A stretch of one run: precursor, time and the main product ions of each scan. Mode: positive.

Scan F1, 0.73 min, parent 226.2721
1) 154.0751(12)
2) 181.1351(14)
3) 209.1290(100)
4) 210.1315(13)

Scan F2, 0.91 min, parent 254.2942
1) 167.1178(13)
2) 194.1301(4)
3) 195.1135(100)
4) 196.1164(19)
5) 239.1054(5)

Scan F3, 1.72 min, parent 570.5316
1) 185.1658(4)
2) 198.1244(8)
3) 213.1614(2)
4) 226.1192(36)
5) 227.0672(3)
6) 227.1220(4)
7) 243.1086(8)
8) 244.0934(9)
9) 261.1199(16)
10) 341.1443(14)
11) 342.1454(2)
12) 358.1721(100)
13) 359.1743(21)
14) 360.1760(4)
15) 457.2385(3)

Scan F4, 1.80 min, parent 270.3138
1) 183.1501(33)
2) 185.1037(3)
3) 211.1445(100)
4) 212.1477(10)
5) 213.1467(2)
6) 225.1718(3)
7) 253.1663(11)

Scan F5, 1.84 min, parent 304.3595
1) 172.1123(3)
2) 200.1065(10)
3) 217.1336(45)
4) 218.1374(11)
5) 244.1481(4)
6) 245.1294(100)
7) 246.1334(21)
8) 247.1348(3)
9) 252.8453(4)
10) 287.1498(8)

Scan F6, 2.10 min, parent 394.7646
1) 175.1195(49)
2) 185.1652(100)
3) 198.1244(80)
4) 216.0975(28)
5) 226.1200(99)
6) 240.1350(60)
7) 241.0830(35)
8) 258.1077(50)
9) 286.1875(68)
10) 303.2118(58)
11) 324.1766(36)
12) 327.1287(49)
13) 345.1391(26)
14) 355.1613(66)
15) 379.2007(75)
16) 379.6919(67)
17) 380.1940(34)
18) 388.2080(26)

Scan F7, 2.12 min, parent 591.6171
1) 185.1653(3)
2) 213.1603(4)
3) 355.1611(2)
4) 379.6901(4)
5) 388.2053(2)
6) 419.2146(3)
7) 436.7319(22)
8) 437.2348(11)
9) 437.7346(4)
10) 476.2501(2)
11) 476.7464(3)
12) 485.2587(100)
13) 485.7593(50)
14) 486.2592(15)
15) 486.7590(4)
16) 518.3032(3)

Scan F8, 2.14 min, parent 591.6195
1) 185.1659(4)
2) 244.1278(3)
3) 355.1629(2)
4) 379.6927(3)
5) 388.2029(3)
6) 419.2120(3)
7) 431.2703(3)
8) 436.7324(25)
9) 437.2341(11)
10) 437.7312(4)
11) 438.2253(2)
12) 476.7435(6)
13) 485.2584(100)
14) 485.7597(42)
15) 486.2617(22)
16) 486.7622(5)
17) 518.2987(3)
18) 535.2963(3)

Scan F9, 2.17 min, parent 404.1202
1) 175.1199(33)
2) 185.1653(71)
3) 198.1243(24)
4) 213.1596(34)
5) 226.1191(94)
6) 258.1093(25)
7) 297.1678(27)
8) 327.1282(25)
9) 333.1772(36)
10) 338.1808(30)
11) 355.1626(35)
12) 372.6848(24)
13) 384.6908(24)
14) 390.2090(32)
15) 393.6955(39)
16) 394.8921(41)
17) 402.2085(100)

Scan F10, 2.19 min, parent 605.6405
1) 175.1211(4)
2) 185.1656(6)
3) 213.1626(6)
4) 402.2083(7)
5) 421.2123(6)
6) 442.2218(4)
7) 450.7351(31)
8) 451.2367(13)
9) 451.7404(6)
10) 478.2517(4)
11) 490.7479(15)
12) 491.2474(16)
13) 491.7511(6)
14) 499.2608(100)
15) 499.7638(65)
16) 500.2663(14)
17) 596.3226(4)
18) 596.8177(4)

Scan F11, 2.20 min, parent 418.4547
1) 185.1658(35)
2) 198.1244(17)
3) 226.1202(29)
4) 239.1512(10)
5) 240.1342(16)
6) 246.1563(12)
7) 258.1084(13)
8) 327.1297(13)
9) 333.1793(10)
10) 337.2164(18)
11) 344.2249(12)
12) 347.8547(10)
13) 355.1606(19)
14) 374.2509(19)
15) 403.8950(100)
16) 404.2279(61)
17) 414.7182(20)
18) 415.2127(25)

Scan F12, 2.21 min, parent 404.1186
1) 175.1199(39)
2) 185.1651(96)
3) 212.1027(23)
4) 213.1592(30)
5) 216.0978(24)
6) 226.1198(80)
7) 230.1146(31)
8) 258.1078(37)
9) 300.8271(49)
10) 327.1299(25)
11) 338.1792(35)
12) 355.1606(42)
13) 373.1873(23)
14) 384.6896(35)
15) 390.2119(36)
16) 393.2014(24)
17) 393.6981(42)
18) 402.2094(100)

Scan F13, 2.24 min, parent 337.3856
1) 173.1291(23)
2) 175.1180(4)
3) 183.1133(10)
4) 185.1644(10)
5) 201.1251(16)
6) 213.1595(7)
7) 228.1713(15)
8) 244.1316(19)
9) 254.1863(8)
10) 259.1505(4)
11) 261.1559(100)
12) 262.1590(12)
13) 271.1385(9)
14) 282.1822(5)
15) 288.1519(5)
16) 311.2064(4)
17) 327.9499(7)
18) 328.1993(4)

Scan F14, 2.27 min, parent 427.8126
1) 185.1650(79)
2) 213.1604(76)
3) 226.1190(100)
4) 229.1292(79)
5) 258.1092(58)
6) 309.1776(64)
7) 327.1284(57)
8) 337.2148(72)
9) 355.1629(97)
10) 356.8564(71)
11) 357.1921(70)
12) 373.6977(59)
13) 385.2303(59)
14) 403.8933(89)
15) 404.2304(73)
16) 418.2399(77)

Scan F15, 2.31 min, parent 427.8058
1) 185.1653(100)
2) 226.1196(84)
3) 251.1147(73)
4) 285.8503(58)
5) 309.1773(56)
6) 314.2010(43)
7) 342.2145(81)
8) 355.1639(60)
9) 356.8546(83)
10) 357.1896(48)
11) 368.2057(57)
12) 384.6894(45)
13) 385.2290(56)
14) 402.2094(75)
15) 404.2274(45)
16) 418.2385(49)
17) 420.2160(50)

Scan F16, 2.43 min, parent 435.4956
1) 173.1293(27)
2) 183.1493(34)
3) 199.1087(16)
4) 201.1239(13)
5) 211.1441(48)
6) 230.1499(36)
7) 246.1449(22)
8) 255.1765(33)
9) 312.6894(16)
10) 326.1690(10)
11) 327.2031(38)
12) 335.1999(50)
13) 335.7019(24)
14) 339.2361(11)
15) 343.1973(100)
16) 344.2007(21)
17) 355.1977(14)
18) 412.2900(11)

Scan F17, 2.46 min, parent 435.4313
1) 173.1284(19)
2) 183.1501(34)
3) 199.1098(16)
4) 211.1458(47)
5) 230.1514(35)
6) 246.1450(29)
7) 255.1763(43)
8) 326.1466(11)
9) 326.6861(14)
10) 327.2009(33)
11) 335.1999(75)
12) 335.7018(15)
13) 337.1860(16)
14) 339.2380(17)
15) 343.1967(100)
16) 344.1993(22)
17) 355.1960(12)
18) 432.7346(13)

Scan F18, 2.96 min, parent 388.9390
1) 162.1029(9)
2) 166.0613(28)
3) 207.1240(33)
4) 208.1266(6)
5) 219.1490(28)
6) 228.1137(14)
7) 235.1194(100)
8) 236.1208(13)
9) 273.1345(41)
10) 274.1378(11)
11) 279.0982(8)
12) 296.1254(13)
13) 301.1288(33)
14) 311.1138(6)
15) 322.6906(6)
16) 334.1877(6)
17) 365.1848(6)
18) 384.2120(6)

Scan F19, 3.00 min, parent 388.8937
1) 166.0608(14)
2) 207.1239(25)
3) 219.1500(18)
4) 220.1509(7)
5) 228.1140(6)
6) 235.1190(100)
7) 236.1213(13)
8) 273.1345(46)
9) 274.1379(11)
10) 279.0979(6)
11) 296.1227(8)
12) 301.1295(40)
13) 305.1652(12)
14) 316.1761(8)
15) 319.1412(8)
16) 333.2166(19)
17) 373.2061(9)
18) 375.2080(10)

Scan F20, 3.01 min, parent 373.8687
1) 197.1302(17)
2) 211.1559(95)
3) 228.1816(38)
4) 239.1520(59)
5) 240.1520(17)
6) 251.1152(30)
7) 255.1447(17)
8) 256.1778(26)
9) 268.1402(23)
10) 286.1510(29)
11) 312.2026(39)
12) 313.1986(26)
13) 329.2279(65)
14) 337.1880(19)
15) 339.2124(64)
16) 340.1967(41)
17) 356.2389(100)
18) 357.2236(83)

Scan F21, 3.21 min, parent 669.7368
1) 198.1241(2)
2) 213.1599(10)
3) 226.1189(20)
4) 227.1217(3)
5) 243.1081(2)
6) 244.0928(3)
7) 261.1192(7)
8) 312.2277(3)
9) 341.1447(9)
10) 342.1465(2)
11) 358.1719(100)
12) 359.1741(15)
13) 360.1762(2)
14) 457.2397(10)
15) 458.2421(3)

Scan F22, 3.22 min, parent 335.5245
1) 181.0632(8)
2) 182.0453(8)
3) 183.1497(9)
4) 185.1653(87)
5) 186.1682(11)
6) 197.1287(13)
7) 198.1233(11)
8) 213.1600(100)
9) 214.1617(17)
10) 226.1182(23)
11) 227.0672(16)
12) 243.1083(13)
13) 244.0918(15)
14) 294.2170(11)
15) 310.2113(9)
16) 312.2272(10)
17) 324.1190(16)
18) 325.1209(10)

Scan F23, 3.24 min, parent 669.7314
1) 198.1243(3)
2) 213.1603(10)
3) 226.1190(18)
4) 243.1086(5)
5) 244.0928(2)
6) 261.1194(11)
7) 312.2276(3)
8) 341.1451(10)
9) 358.1717(100)
10) 359.1743(17)
11) 360.1757(3)
12) 457.2387(12)
13) 458.2431(3)
14) 558.2954(2)

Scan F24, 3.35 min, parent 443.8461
1) 226.1181(28)
2) 233.1650(100)
3) 234.1680(22)
4) 240.1349(11)
5) 261.1601(42)
6) 286.1884(14)
7) 303.2141(13)
8) 354.8578(14)
9) 355.1594(14)
10) 358.2158(16)
11) 379.6929(21)
12) 380.1982(14)
13) 419.2128(22)
14) 428.2219(11)
15) 436.7314(100)
16) 437.2342(54)
17) 437.2719(12)
18) 437.7719(11)

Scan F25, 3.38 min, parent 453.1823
1) 198.1232(10)
2) 226.1200(16)
3) 233.1649(52)
4) 261.1599(33)
5) 331.6665(12)
6) 333.1767(10)
7) 372.6937(9)
8) 373.1911(9)
9) 393.6950(11)
10) 402.2107(22)
11) 406.2251(9)
12) 429.7220(15)
13) 436.2440(10)
14) 442.2216(34)
15) 442.7224(16)
16) 443.9168(15)
17) 450.7347(100)
18) 451.2367(67)

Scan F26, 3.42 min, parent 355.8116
1) 157.1342(10)
2) 169.1340(16)
3) 175.1183(10)
4) 185.1299(10)
5) 197.1279(24)
6) 209.0918(19)
7) 215.1146(21)
8) 226.1187(26)
9) 232.1404(14)
10) 243.1451(23)
11) 269.1602(14)
12) 301.1877(10)
13) 311.1728(9)
14) 312.1665(64)
15) 329.1927(100)
16) 330.1949(16)
17) 340.1813(11)
18) 340.6856(10)

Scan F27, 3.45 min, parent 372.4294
1) 159.1134(6)
2) 173.1286(6)
3) 185.0937(8)
4) 187.1078(12)
5) 201.1245(11)
6) 213.1610(7)
7) 226.1562(12)
8) 244.1661(100)
9) 245.1706(14)
10) 300.1901(10)
11) 313.1865(6)
12) 314.1652(6)
13) 331.1968(65)
14) 332.2001(8)
15) 340.1828(11)
16) 355.8922(19)
17) 356.2247(8)
18) 370.2021(7)

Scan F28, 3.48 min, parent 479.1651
1) 199.1812(85)
2) 200.1837(10)
3) 227.1754(37)
4) 228.1793(10)
5) 233.1644(7)
6) 236.0912(8)
7) 244.1649(5)
8) 249.1594(18)
9) 253.1184(100)
10) 254.1211(13)
11) 277.1548(11)
12) 340.1796(5)
13) 372.2382(7)
14) 414.2636(6)
15) 444.2516(6)
16) 452.9168(10)
17) 453.2532(9)
18) 467.2584(6)

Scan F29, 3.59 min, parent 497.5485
1) 165.0551(17)
2) 182.0811(68)
3) 253.1664(100)
4) 254.1696(17)
5) 270.1926(62)
6) 283.1287(58)
7) 315.1664(18)
8) 325.1507(16)
9) 341.2656(33)
10) 347.2054(21)
11) 348.1552(16)
12) 352.2336(15)
13) 369.2599(66)
14) 397.7295(26)
15) 398.2291(18)
16) 441.9494(57)
17) 442.2848(39)
18) 479.2596(23)

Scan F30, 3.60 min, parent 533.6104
1) 199.1088(28)
2) 227.1029(42)
3) 239.1141(14)
4) 257.1246(51)
5) 259.0934(22)
6) 356.1444(49)
7) 357.1488(12)
8) 358.1598(19)
9) 367.1714(16)
10) 368.1554(24)
11) 385.1822(12)
12) 455.2123(36)
13) 467.7332(30)
14) 468.2337(16)
15) 469.2267(12)
16) 476.7391(100)
17) 477.2408(51)
18) 477.7426(25)

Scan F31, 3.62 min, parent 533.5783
1) 227.1029(31)
2) 257.1245(52)
3) 356.1436(45)
4) 358.1593(18)
5) 367.1700(17)
6) 368.1573(14)
7) 385.1806(16)
8) 417.2104(16)
9) 441.9488(28)
10) 442.2835(17)
11) 455.2120(32)
12) 467.7341(22)
13) 468.2344(17)
14) 476.7391(100)
15) 477.2408(53)
16) 477.7412(20)
17) 489.2743(15)
18) 497.2729(17)

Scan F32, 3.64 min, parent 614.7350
1) 187.0724(10)
2) 199.1810(38)
3) 200.1031(20)
4) 204.0981(26)
5) 227.1756(100)
6) 228.1781(20)
7) 258.1090(19)
8) 275.1347(40)
9) 298.2116(13)
10) 313.1864(29)
11) 340.2586(59)
12) 341.2614(12)
13) 371.1913(9)
14) 388.2178(19)
15) 389.2226(10)
16) 411.2960(27)
17) 412.2966(10)
18) 539.3547(9)

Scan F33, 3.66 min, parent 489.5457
1) 182.0816(52)
2) 226.1182(22)
3) 253.1660(100)
4) 265.1180(17)
5) 270.1921(48)
6) 283.1294(57)
7) 299.1709(21)
8) 309.1552(19)
9) 341.2652(37)
10) 348.1538(20)
11) 352.2342(16)
12) 369.2602(79)
13) 375.7334(20)
14) 452.2560(39)
15) 452.5055(47)
16) 452.9180(18)
17) 471.2621(30)
18) 485.7522(17)

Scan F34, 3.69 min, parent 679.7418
1) 199.1816(11)
2) 227.1757(15)
3) 279.1342(100)
4) 280.1371(18)
5) 296.1964(8)
6) 314.2070(5)
7) 366.1649(20)
8) 383.2287(13)
9) 401.2386(8)
10) 417.1757(5)
11) 452.2539(4)
12) 453.1961(11)
13) 454.1994(5)
14) 474.2436(6)
15) 496.2521(4)
16) 496.5897(4)
17) 570.2792(4)
18) 630.3008(4)

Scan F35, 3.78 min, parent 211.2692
1) 154.0746(18)
2) 167.1546(18)
3) 183.1494(100)
4) 194.1165(41)
5) 209.1295(23)

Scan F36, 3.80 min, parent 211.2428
1) 154.0738(23)
2) 183.1498(100)

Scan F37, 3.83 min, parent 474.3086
1) 186.1243(15)
2) 199.1815(16)
3) 214.1557(16)
4) 223.1085(37)
5) 239.1137(15)
6) 242.1496(24)
7) 263.1386(17)
8) 283.0599(100)
9) 314.2089(15)
10) 328.2339(16)
11) 354.1759(36)
12) 356.2276(16)
13) 357.2077(16)
14) 371.2030(27)
15) 408.7229(20)
16) 409.2180(20)
17) 439.2667(24)
18) 464.2269(21)

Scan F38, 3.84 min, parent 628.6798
1) 186.0885(7)
2) 199.1447(10)
3) 199.1817(27)
4) 204.0985(30)
5) 205.1028(9)
6) 227.1761(100)
7) 228.1353(30)
8) 228.1784(16)
9) 303.1663(38)
10) 304.1706(9)
11) 326.2433(94)
12) 327.2018(21)
13) 327.2467(24)
14) 397.3152(9)
15) 425.3091(25)
16) 426.3109(8)
17) 515.3188(7)
18) 553.3697(12)

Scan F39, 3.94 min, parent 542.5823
1) 217.1381(35)
2) 228.1341(47)
3) 240.1345(22)
4) 244.1283(35)
5) 247.1290(22)
6) 254.1485(27)
7) 297.1553(26)
8) 311.1720(80)
9) 315.1647(47)
10) 328.6888(100)
11) 329.1865(33)
12) 365.2222(26)
13) 382.2451(22)
14) 393.2230(49)
15) 400.2538(42)
16) 410.2428(54)
17) 434.1135(22)
18) 460.2510(48)

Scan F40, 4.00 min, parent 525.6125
1) 171.1494(16)
2) 217.1334(14)
3) 245.1299(22)
4) 264.1453(13)
5) 292.1406(31)
6) 303.1638(100)
7) 317.1609(51)
8) 317.6631(26)
9) 344.1959(18)
10) 352.6967(18)
11) 361.1978(33)
12) 366.6946(19)
13) 367.1979(13)
14) 389.1925(90)
15) 390.1961(21)
16) 426.2225(30)
17) 426.7248(13)
18) 463.2518(14)

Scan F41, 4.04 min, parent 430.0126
1) 185.1041(12)
2) 201.1231(13)
3) 211.1456(11)
4) 221.0953(12)
5) 229.1559(12)
6) 253.1651(100)
7) 254.1697(18)
8) 270.1929(53)
9) 297.1911(14)
10) 318.1485(12)
11) 340.1959(12)
12) 341.2674(17)
13) 352.2339(21)
14) 414.2289(12)
15) 426.2805(17)

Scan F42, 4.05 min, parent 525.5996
1) 171.1491(22)
2) 217.1339(18)
3) 245.1287(30)
4) 264.1458(15)
5) 292.1397(41)
6) 303.1629(100)
7) 317.1610(47)
8) 317.6620(22)
9) 352.6967(25)
10) 353.1987(14)
11) 361.1968(44)
12) 366.6952(28)
13) 389.1924(89)
14) 390.1934(23)
15) 426.2224(42)
16) 426.7262(17)
17) 463.2507(24)
18) 508.2636(14)

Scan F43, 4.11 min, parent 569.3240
1) 199.1083(14)
2) 227.1031(19)
3) 239.1143(8)
4) 249.0991(8)
5) 257.1244(30)
6) 259.0928(7)
7) 356.1447(35)
8) 358.1584(8)
9) 367.1707(10)
10) 368.1557(8)
11) 385.1828(15)
12) 455.2122(20)
13) 467.7332(17)
14) 468.2333(12)
15) 476.7390(100)
16) 477.2405(44)
17) 477.7413(16)
18) 498.2646(12)

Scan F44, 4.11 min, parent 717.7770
1) 198.1248(3)
2) 226.1189(25)
3) 227.1229(5)
4) 243.1081(3)
5) 280.1284(6)
6) 340.1609(16)
7) 341.1452(8)
8) 390.1778(5)
9) 408.1865(5)
10) 460.2172(4)
11) 476.7388(7)
12) 477.2410(5)
13) 488.2120(16)
14) 489.2145(4)
15) 505.2394(100)
16) 506.2429(24)
17) 507.2441(4)
18) 604.3071(4)

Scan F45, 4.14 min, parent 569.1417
1) 199.1079(20)
2) 227.1029(27)
3) 239.1142(13)
4) 257.1243(33)
5) 259.0918(14)
6) 356.1451(39)
7) 358.1599(11)
8) 368.1559(13)
9) 385.1812(13)
10) 417.2110(10)
11) 426.2149(10)
12) 455.2128(27)
13) 467.7328(27)
14) 468.2343(16)
15) 476.7391(100)
16) 477.2409(64)
17) 477.7407(19)
18) 498.2657(13)

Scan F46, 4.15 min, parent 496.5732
1) 199.1805(64)
2) 200.1845(14)
3) 207.1120(15)
4) 227.1754(45)
5) 229.1297(18)
6) 232.1402(29)
7) 235.1078(30)
8) 249.1588(13)
9) 277.1551(12)
10) 303.1773(100)
11) 304.1784(21)
12) 312.1305(19)
13) 347.1655(15)
14) 401.1771(18)
15) 418.2031(84)
16) 467.7349(13)
17) 476.7384(41)
18) 477.2399(29)

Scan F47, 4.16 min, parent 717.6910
1) 199.1437(10)
2) 226.0836(5)
3) 226.1187(29)
4) 227.1206(7)
5) 280.1289(5)
6) 340.1602(20)
7) 341.1466(9)
8) 391.1585(5)
9) 488.2132(15)
10) 505.2380(100)
11) 506.2418(33)
12) 507.2455(10)
13) 562.7700(31)
14) 563.2700(21)
15) 563.7693(7)
16) 604.3037(5)
17) 619.3134(11)
18) 619.8138(5)

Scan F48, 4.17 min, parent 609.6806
1) 185.1284(18)
2) 242.1147(8)
3) 276.1545(8)
4) 313.1492(10)
5) 441.2096(9)
6) 443.7337(100)
7) 444.2363(42)
8) 444.7363(14)
9) 446.2599(7)
10) 487.9327(14)
11) 488.2676(9)
12) 512.2436(15)
13) 517.2681(26)
14) 517.7692(16)
15) 518.2681(12)
16) 568.7979(17)
17) 573.8137(14)
18) 574.3167(13)

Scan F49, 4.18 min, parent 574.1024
1) 209.1041(12)
2) 212.1033(55)
3) 244.0931(31)
4) 261.1192(44)
5) 266.1234(14)
6) 296.1230(10)
7) 298.1751(14)
8) 308.1720(75)
9) 309.1730(11)
10) 324.1192(19)
11) 338.6903(10)
12) 341.1454(59)
13) 351.2124(20)
14) 358.1720(100)
15) 359.1746(21)
16) 379.2073(93)
17) 380.2104(17)
18) 476.2596(16)

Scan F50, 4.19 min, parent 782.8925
1) 185.1660(2)
2) 213.1596(12)
3) 226.1186(11)
4) 244.0933(2)
5) 261.1188(3)
6) 326.2426(22)
7) 327.2465(7)
8) 341.1450(5)
9) 358.1714(100)
10) 359.1743(14)
11) 397.3173(2)
12) 425.3103(8)
13) 426.3122(2)
14) 457.2386(11)

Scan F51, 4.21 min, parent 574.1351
1) 209.1047(11)
2) 212.1027(29)
3) 213.0866(13)
4) 244.0931(21)
5) 261.1191(40)
6) 298.1750(13)
7) 308.1718(65)
8) 309.1716(12)
9) 324.1171(15)
10) 341.1455(48)
11) 342.1468(15)
12) 351.2119(19)
13) 358.1709(100)
14) 359.1740(21)
15) 374.8659(16)
16) 379.2076(83)
17) 476.2582(13)
18) 488.2646(13)

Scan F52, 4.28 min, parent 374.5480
1) 197.1282(21)
2) 198.1128(31)
3) 199.1790(8)
4) 217.1335(21)
5) 225.1236(27)
6) 235.1228(9)
7) 237.1348(13)
8) 243.1344(100)
9) 245.1290(9)
10) 245.1862(73)
11) 254.1615(9)
12) 284.1348(15)
13) 285.1349(8)
14) 294.1815(9)
15) 311.1969(27)
16) 332.1929(10)
17) 356.2184(12)
18) 357.2007(8)

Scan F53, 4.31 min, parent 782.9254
1) 226.1188(9)
2) 227.1757(11)
3) 261.1195(4)
4) 326.2434(18)
5) 327.2461(4)
6) 341.1449(5)
7) 358.1721(100)
8) 359.1741(17)
9) 360.1762(3)
10) 397.3162(3)
11) 425.3110(6)
12) 457.2399(9)
13) 458.2406(2)

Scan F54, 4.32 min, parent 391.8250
1) 199.1809(49)
2) 211.1437(11)
3) 213.1599(15)
4) 226.1182(24)
5) 227.0657(14)
6) 227.1757(100)
7) 228.1794(18)
8) 243.1085(17)
9) 244.0925(14)
10) 261.1207(9)
11) 324.1182(8)
12) 324.2268(6)
13) 326.2423(35)
14) 327.2453(11)
15) 341.1459(26)
16) 342.1477(7)
17) 358.1718(38)
18) 359.1750(9)

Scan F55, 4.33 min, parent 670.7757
1) 177.0867(3)
2) 199.1079(7)
3) 199.1807(10)
4) 227.1757(38)
5) 228.1799(5)
6) 256.1285(3)
7) 274.1400(100)
8) 275.1428(14)
9) 276.1434(2)
10) 284.1973(5)
11) 298.2126(86)
12) 299.2154(14)
13) 300.2175(2)
14) 369.2855(20)
15) 370.2886(4)
16) 373.2072(9)
17) 397.2802(24)
18) 398.2826(5)

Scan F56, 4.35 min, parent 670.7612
1) 199.1084(8)
2) 199.1804(14)
3) 227.1758(32)
4) 228.1785(5)
5) 256.1281(3)
6) 274.1399(100)
7) 275.1425(14)
8) 284.1967(4)
9) 298.2125(87)
10) 299.2158(12)
11) 369.2852(15)
12) 370.2876(4)
13) 373.2076(10)
14) 395.2611(3)
15) 397.2804(25)
16) 398.2825(5)
17) 442.9100(3)
18) 600.7955(3)

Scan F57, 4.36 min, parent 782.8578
1) 226.1187(17)
2) 227.1224(3)
3) 227.1759(14)
4) 261.1198(9)
5) 326.2435(26)
6) 327.2449(7)
7) 341.1445(8)
8) 358.1714(100)
9) 359.1735(21)
10) 360.1780(2)
11) 397.3149(4)
12) 423.2967(2)
13) 425.3104(7)
14) 426.3168(3)
15) 457.2378(10)
16) 458.2435(4)
17) 566.7722(4)
18) 567.2737(2)

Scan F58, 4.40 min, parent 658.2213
1) 246.1806(8)
2) 249.1604(27)
3) 250.1640(8)
4) 271.0592(15)
5) 277.1546(17)
6) 296.1227(9)
7) 314.1348(9)
8) 340.6639(11)
9) 373.2087(11)
10) 415.1807(20)
11) 456.3178(18)
12) 510.7878(8)
13) 511.2887(9)
14) 519.7939(100)
15) 520.2945(58)
16) 520.7945(30)
17) 583.2695(6)
18) 624.4071(18)

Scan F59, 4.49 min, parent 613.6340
1) 199.1806(15)
2) 217.1185(40)
3) 218.1206(6)
4) 227.1753(54)
5) 228.1781(9)
6) 282.1809(4)
7) 284.1986(4)
8) 298.2124(100)
9) 299.2149(20)
10) 316.1858(7)
11) 369.2856(17)
12) 370.2886(4)
13) 397.2796(22)
14) 406.1797(5)
15) 427.2689(4)
16) 519.2791(4)
17) 525.2763(4)
18) 576.3005(4)

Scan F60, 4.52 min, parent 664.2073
1) 199.1078(16)
2) 227.1030(26)
3) 356.1440(33)
4) 417.2099(16)
5) 455.2123(23)
6) 458.7291(12)
7) 467.7340(25)
8) 515.2686(13)
9) 518.2346(23)
10) 524.2753(18)
11) 568.2966(17)
12) 598.2897(14)
13) 598.7889(22)
14) 599.2858(13)
15) 607.2949(100)
16) 607.7969(73)
17) 608.2982(25)
18) 655.3281(12)

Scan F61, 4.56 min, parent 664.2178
1) 227.1030(24)
2) 356.1447(33)
3) 417.2096(11)
4) 455.2117(21)
5) 458.7276(12)
6) 467.7332(21)
7) 469.2283(12)
8) 518.2350(26)
9) 524.2753(18)
10) 524.7777(15)
11) 568.2960(18)
12) 598.2897(19)
13) 598.7876(20)
14) 599.2864(12)
15) 607.2947(100)
16) 607.7964(71)
17) 608.2977(21)
18) 646.2926(13)

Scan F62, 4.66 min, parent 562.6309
1) 187.1080(100)
2) 188.1116(6)
3) 201.1232(10)
4) 217.1347(9)
5) 229.1184(24)
6) 230.1215(5)
7) 245.1288(9)
8) 246.1343(3)
9) 319.1763(6)
10) 330.1798(5)
11) 334.1753(28)
12) 335.1788(9)
13) 358.1740(4)
14) 376.1850(8)
15) 380.8885(4)
16) 465.7785(2)
17) 545.2762(3)
18) 555.2780(2)

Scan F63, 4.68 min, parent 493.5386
1) 199.1454(8)
2) 209.0925(4)
3) 226.1184(12)
4) 231.1702(29)
5) 232.1735(8)
6) 235.1446(100)
7) 236.1469(14)
8) 243.1447(13)
9) 249.1239(27)
10) 259.0929(6)
11) 263.1392(74)
12) 264.1426(12)
13) 277.1188(22)
14) 342.2127(6)
15) 356.2288(4)
16) 359.2641(4)
17) 406.1612(6)
18) 455.2960(5)

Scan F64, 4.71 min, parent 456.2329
1) 187.1439(100)
2) 197.1291(70)
3) 211.1433(29)
4) 215.1398(41)
5) 229.1544(34)
6) 251.1504(32)
7) 253.1660(32)
8) 282.1818(40)
9) 286.1510(96)
10) 292.6790(84)
11) 293.1807(89)
12) 295.0591(41)
13) 303.1768(46)
14) 416.2611(53)
15) 421.2545(32)
16) 436.7328(44)
17) 438.2786(49)
18) 439.2621(36)

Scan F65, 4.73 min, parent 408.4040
1) 166.0861(23)
2) 167.0882(5)
3) 186.0906(9)
4) 197.1291(16)
5) 198.1124(11)
6) 198.1299(6)
7) 225.1237(24)
8) 226.1286(5)
9) 232.0966(19)
10) 233.1650(7)
11) 243.1342(100)
12) 244.1366(19)
13) 279.1706(58)
14) 280.1734(18)
15) 345.1784(20)
16) 346.1856(5)
17) 390.2019(8)
18) 391.1855(10)

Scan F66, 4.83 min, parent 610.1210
1) 199.1087(29)
2) 227.1037(43)
3) 277.1182(23)
4) 295.1283(8)
5) 374.1714(7)
6) 375.1702(4)
7) 392.1808(100)
8) 393.1841(20)
9) 421.2447(4)
10) 463.2167(8)
11) 465.9280(4)
12) 479.7624(4)
13) 542.0381(5)
14) 542.2866(7)
15) 542.5382(5)
16) 550.7731(5)
17) 606.8127(5)
18) 607.3141(7)

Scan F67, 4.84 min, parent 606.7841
1) 199.1075(16)
2) 227.1026(43)
3) 244.1301(19)
4) 245.1153(9)
5) 245.1315(9)
6) 277.1188(25)
7) 356.1457(9)
8) 386.1787(9)
9) 392.1805(100)
10) 393.1832(12)
11) 455.2122(9)
12) 467.7361(11)
13) 541.2686(10)
14) 541.7687(15)
15) 550.2735(36)
16) 550.7729(24)
17) 597.8113(12)
18) 604.8242(12)

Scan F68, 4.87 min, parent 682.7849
1) 228.1339(45)
2) 254.1505(9)
3) 257.1239(10)
4) 299.1712(100)
5) 300.1561(10)
6) 300.1740(9)
7) 356.1440(22)
8) 367.2324(10)
9) 385.1815(14)
10) 455.2128(19)
11) 468.2490(10)
12) 476.7397(22)
13) 477.2401(23)
14) 525.6268(10)
15) 533.2844(14)
16) 534.2711(12)
17) 638.8370(10)
18) 658.3640(9)

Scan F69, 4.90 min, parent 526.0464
1) 191.1175(36)
2) 197.1283(24)
3) 199.1078(41)
4) 201.0874(23)
5) 219.1126(21)
6) 227.1029(100)
7) 240.1342(18)
8) 242.1862(41)
9) 243.1459(26)
10) 277.1188(28)
11) 347.1920(54)
12) 372.7003(30)
13) 374.1701(86)
14) 375.1725(25)
15) 417.2232(92)
16) 417.7244(56)
17) 487.2535(23)
18) 500.5994(28)

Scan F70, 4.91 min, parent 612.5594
1) 223.1080(30)
2) 242.1501(27)
3) 249.1596(100)
4) 250.1634(24)
5) 277.1546(87)
6) 278.1579(24)
7) 405.2115(13)
8) 408.7199(15)
9) 417.2237(23)
10) 417.7249(15)
11) 425.2130(12)
12) 444.7496(12)
13) 464.2220(11)
14) 482.2327(13)
15) 578.3266(25)
16) 579.3316(13)
17) 584.3499(13)
18) 595.3168(17)

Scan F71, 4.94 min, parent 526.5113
1) 191.1187(37)
2) 199.1081(35)
3) 201.0877(14)
4) 219.1126(17)
5) 227.1031(97)
6) 242.1870(17)
7) 277.1176(22)
8) 347.1923(56)
9) 372.6992(25)
10) 374.1705(73)
11) 375.1734(17)
12) 381.7037(17)
13) 417.2235(100)
14) 417.7242(47)
15) 418.2260(17)
16) 459.2594(14)
17) 460.2751(17)
18) 487.2536(24)

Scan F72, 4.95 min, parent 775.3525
1) 185.1654(25)
2) 213.1605(58)
3) 267.2054(8)
4) 312.2276(100)
5) 313.2306(24)
6) 325.1872(8)
7) 397.3164(10)
8) 417.2242(13)
9) 425.3119(22)
10) 562.7694(64)
11) 563.2690(43)
12) 563.7695(16)
13) 564.2706(8)
14) 571.2823(12)
15) 619.3104(37)
16) 619.8108(19)
17) 620.3116(10)
18) 686.3099(9)

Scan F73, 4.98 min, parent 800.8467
1) 228.1357(6)
2) 256.1291(12)
3) 276.1348(7)
4) 327.2023(17)
5) 328.2048(7)
6) 355.1972(40)
7) 356.1999(8)
8) 398.2387(8)
9) 426.2337(37)
10) 427.2356(12)
11) 497.2711(7)
12) 497.3059(9)
13) 525.3015(33)
14) 596.3380(23)
15) 597.3409(8)
16) 612.3103(6)
17) 630.3227(100)
18) 631.3261(32)

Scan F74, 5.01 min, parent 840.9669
1) 227.1759(9)
2) 256.1293(3)
3) 298.2125(31)
4) 299.2153(6)
5) 327.2025(5)
6) 355.1968(14)
7) 369.2850(7)
8) 397.2793(10)
9) 398.2830(4)
10) 426.2331(4)
11) 444.2447(100)
12) 445.2472(22)
13) 446.2493(4)
14) 543.3118(6)
15) 614.3471(4)
16) 652.4016(5)
17) 751.4703(9)
18) 752.4730(4)

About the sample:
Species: Sorangium cellulosum
Acquired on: maXis 4G
Study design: Method development for SPL-MS2, a data acquisition approach for LC-MS2 of myxobacterial extracts, compared with standard auto-MS2. Two Sorangium cellulosum strains were grown in several media, and extracts pooled from three biological replicates were measured in technical triplicate, together with medium blanks.
Sample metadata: strain: So ceGT47; medium: A medium; extract: culture extract; method: auto-MS2
Project: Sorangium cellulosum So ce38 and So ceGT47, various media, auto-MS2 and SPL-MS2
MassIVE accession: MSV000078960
